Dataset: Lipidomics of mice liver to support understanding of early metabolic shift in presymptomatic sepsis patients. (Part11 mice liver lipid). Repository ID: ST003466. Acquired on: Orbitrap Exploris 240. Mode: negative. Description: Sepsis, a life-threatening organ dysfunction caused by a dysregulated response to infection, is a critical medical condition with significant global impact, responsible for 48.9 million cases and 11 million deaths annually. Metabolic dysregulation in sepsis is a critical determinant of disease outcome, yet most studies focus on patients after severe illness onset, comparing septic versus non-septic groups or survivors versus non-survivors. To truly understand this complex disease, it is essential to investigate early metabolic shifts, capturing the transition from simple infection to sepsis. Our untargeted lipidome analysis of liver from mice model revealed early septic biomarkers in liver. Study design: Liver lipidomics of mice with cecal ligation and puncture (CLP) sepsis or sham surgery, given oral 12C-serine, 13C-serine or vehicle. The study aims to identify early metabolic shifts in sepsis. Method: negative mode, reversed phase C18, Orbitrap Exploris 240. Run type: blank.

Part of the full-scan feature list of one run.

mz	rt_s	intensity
541.839	447	3.0e4
352.855	447	2.9e4
241.947	447	2.9e4
519.850	447	2.7e4
273.827	447	2.6e4
223.886	447	2.5e4
341.913	447	4.1e4
299.919	447	3.0e4
416.074	447	2.9e4
452.863	447	2.8e4
588.820	448	4.2e4
582.818	448	4.1e4
271.921	449	4.6e4
222.028	449	3.4e4
267.848	449	2.6e4
640.837	449	2.5e4
436.816	449	4.0e4
336.931	450	3.2e4
269.933	452	2.7e4
275.824	452	2.7e4
260.983	452	2.6e4
280.825	453	4.7e4
622.791	453	2.7e4
590.834	453	3.7e4
690.777	453	3.3e4
619.787	453	2.9e4
770.735	453	2.7e4
227.492	453	2.5e4
572.793	455	2.6e4
433.871	455	2.5e4
362.940	456	3.7e4
391.887	456	2.8e4
848.746	457	2.9e4
329.085	457	2.6e4
366.910	457	2.8e4
218.844	457	2.8e4
440.829	458	3.4e4
544.840	458	3.1e4
656.808	458	2.7e4
504.803	458	2.5e4
246.965	458	2.5e4
327.921	459	4.6e4
728.812	459	2.8e4
526.849	459	2.5e4
616.839	460	3.6e4
702.809	460	3.4e4
616.224	461	3.6e4
388.875	462	2.9e4
367.906	462	2.7e4
583.825	462	2.6e4
836.779	463	3.3e4
572.792	463	2.5e4
358.861	464	3.1e4
216.937	464	3.1e4
344.884	465	3.6e4
758.765	465	3.2e4
291.200	465	2.8e4
324.942	465	2.7e4
562.818	465	2.7e4
442.833	465	3.0e4
362.935	466	3.6e4
496.103	466	3.2e4
572.851	467	4.0e4
290.873	467	3.0e4
630.804	467	3.1e4
587.837	467	3.0e4
718.785	467	3.0e4
593.852	468	2.5e4
447.850	469	3.0e4
258.952	469	2.5e4
550.797	469	2.7e4
729.177	470	2.9e4
568.831	470	2.7e4
352.854	471	4.1e4
227.796	471	3.9e4
722.795	471	4.4e4
306.909	471	3.6e4
854.760	472	3.0e4
433.871	473	3.2e4
269.933	473	2.6e4
388.874	473	2.4e4
541.840	473	2.8e4
784.764	473	2.6e4
774.744	473	2.4e4
544.839	474	3.4e4
317.892	474	2.6e4
232.764	475	4.5e4
401.882	475	2.6e4
310.858	475	2.6e4
826.752	475	3.2e4
762.773	475	2.6e4
780.760	476	3.5e4
227.493	476	2.7e4
593.853	477	3.5e4
634.762	477	3.1e4
219.862	477	2.8e4
686.769	477	2.7e4
324.882	477	2.7e4
520.831	477	3.4e4
790.783	477	2.8e4
